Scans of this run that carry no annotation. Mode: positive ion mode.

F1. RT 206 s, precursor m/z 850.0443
169.0981: 7
177.0912: 9
201.1211: 6
299.9283: 10
655.9692: 7
675.9694: 10
675.9924: 10
808.0006: 100
809.0037: 15
850.0529: 19

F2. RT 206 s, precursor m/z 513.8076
89.0590: 47
133.0854: 100
177.1158: 67
239.1517: 24
283.1678: 27
288.1507: 24
297.1166: 25
344.1428: 26
502.8352: 26
505.2913: 24

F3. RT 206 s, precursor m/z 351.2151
210.0760: 8
235.0945: 21
241.1360: 9
249.2258: 9
251.1228: 16
264.1628: 9
293.1850: 11
349.1586: 9
349.2133: 16
351.2122: 100

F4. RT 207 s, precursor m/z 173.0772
109.1024: 22
122.0161: 13
132.0074: 11
144.1067: 11
149.9407: 10
173.0759: 100

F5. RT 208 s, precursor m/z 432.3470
104.0718: 5
170.0888: 4
200.0789: 4
216.1071: 5
233.1296: 10
234.1309: 4
254.2022: 4
348.2311: 4
414.2867: 4
432.3489: 100

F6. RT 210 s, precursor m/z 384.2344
87.0482: 9
203.1482: 10
226.1454: 9
245.1420: 11
251.1330: 12
275.1787: 9
313.1874: 12
325.2267: 8
382.2245: 21
384.2392: 100

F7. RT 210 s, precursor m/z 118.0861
118.0859: 100
118.1181: 15

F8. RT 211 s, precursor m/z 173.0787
150.0130: 24
155.1009: 9
173.0792: 100

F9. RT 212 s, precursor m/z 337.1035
151.1020: 8
168.0972: 8
169.0947: 10
207.0972: 9
247.1016: 8
303.1762: 8
332.2098: 9
335.1766: 27
335.3362: 9
337.1078: 100

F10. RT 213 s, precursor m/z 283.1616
125.1388: 10
129.0540: 7
159.1365: 8
223.1314: 100
243.2289: 12
244.2313: 9
259.0549: 8
281.1303: 7
281.2249: 7
283.1627: 10

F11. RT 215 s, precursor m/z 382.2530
215.1281: 53
306.1495: 16
320.2115: 17
347.2056: 58
348.2144: 15
364.2472: 18
365.2262: 50
366.2123: 28
380.1759: 16
382.2558: 100

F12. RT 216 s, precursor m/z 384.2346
141.0951: 21
246.1933: 18
251.1660: 20
259.1291: 19
291.0659: 22
361.2274: 20
366.2103: 22
382.2271: 25
382.2569: 31
384.2390: 100

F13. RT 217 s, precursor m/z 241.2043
81.0719: 13
109.0994: 12
111.0793: 15
123.1172: 88
141.1465: 16
162.9500: 13
165.1654: 14
183.1723: 14
201.1823: 16
241.2042: 100

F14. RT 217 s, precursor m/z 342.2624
163.0771: 13
181.0498: 7
183.1088: 7
238.1800: 15
255.0541: 10
283.1862: 7
285.1350: 8
324.2270: 21
340.0584: 10
342.2667: 100

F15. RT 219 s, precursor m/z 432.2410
131.0741: 16
133.0850: 79
175.0911: 17
177.1121: 65
293.2099: 100
294.2197: 21
327.1671: 16
338.1057: 17
371.2410: 20
432.2396: 60

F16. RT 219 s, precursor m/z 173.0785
99.0066: 11
131.9255: 12
151.0210: 12
173.0797: 100

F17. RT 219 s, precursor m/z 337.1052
86.0615: 21
151.0974: 16
276.1907: 9
285.1783: 13
290.2315: 10
301.0981: 13
316.2136: 14
333.0228: 13
335.1822: 9
337.1079: 100

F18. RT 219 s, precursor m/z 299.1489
85.1032: 21
121.0693: 18
125.0007: 22
146.0837: 20
153.1252: 24
159.1173: 19
217.1947: 18
239.1635: 22
239.2319: 32
299.1468: 100

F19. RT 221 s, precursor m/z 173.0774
88.0118: 10
91.0568: 22
131.9594: 17
155.1030: 12
173.0774: 100

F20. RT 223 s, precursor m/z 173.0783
115.0737: 15
127.1149: 11
147.0579: 20
153.9493: 11
156.1094: 13
173.0779: 100

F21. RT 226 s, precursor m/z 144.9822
121.9647: 44
122.0184: 20
122.9696: 14
123.9663: 27
124.8368: 5
144.9807: 100

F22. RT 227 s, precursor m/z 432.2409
84.0421: 21
155.1044: 35
219.1467: 21
225.0785: 18
267.1504: 17
286.1111: 22
304.1193: 55
333.0716: 17
421.2298: 21
432.2415: 100

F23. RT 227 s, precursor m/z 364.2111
193.0903: 20
235.1241: 17
244.1539: 37
251.2026: 23
300.1486: 17
303.1970: 55
305.2083: 100
326.2310: 56
345.2153: 20
364.2107: 25

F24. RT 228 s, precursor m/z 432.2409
133.0878: 17
240.1015: 17
284.2062: 8
286.1133: 11
293.2126: 15
304.1133: 13
333.2096: 9
414.2503: 9
430.2668: 10
432.2409: 100

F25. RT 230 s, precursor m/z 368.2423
99.0454: 10
144.0942: 10
163.0536: 18
183.0934: 12
239.0697: 10
335.1444: 10
349.2364: 14
351.1317: 11
366.2198: 36
368.2445: 100

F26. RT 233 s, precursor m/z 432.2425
133.0860: 26
177.1131: 8
240.1006: 30
258.1136: 15
291.2102: 10
293.2083: 13
304.1157: 23
368.2213: 9
414.2333: 24
432.2398: 100

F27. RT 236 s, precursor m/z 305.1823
101.0497: 9
163.0773: 10
171.0124: 8
171.1181: 8
226.1815: 8
237.1504: 9
245.1521: 100
246.1517: 10
303.6698: 11
305.1812: 27

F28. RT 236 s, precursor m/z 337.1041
88.0406: 100
111.0843: 88
177.1226: 68
187.1078: 63
217.1195: 65
251.1593: 64
279.1546: 69
297.1822: 59
319.1043: 63
335.1192: 67

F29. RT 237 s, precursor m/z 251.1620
131.0715: 13
159.1138: 15
210.0140: 5
235.2175: 12
251.1613: 100

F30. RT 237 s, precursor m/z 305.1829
107.0727: 7
137.0630: 8
227.0955: 7
227.2019: 7
245.1481: 100
246.1563: 27
263.1997: 9
265.1805: 9
271.1459: 6
303.2390: 9

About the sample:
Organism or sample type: Homo sapiens
Mass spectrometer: maXis
Preparation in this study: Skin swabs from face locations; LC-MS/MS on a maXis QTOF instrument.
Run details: material: facial skin swab; treatment: Colgate facial cleanser; time: day 14, 88 hours after use
Dataset: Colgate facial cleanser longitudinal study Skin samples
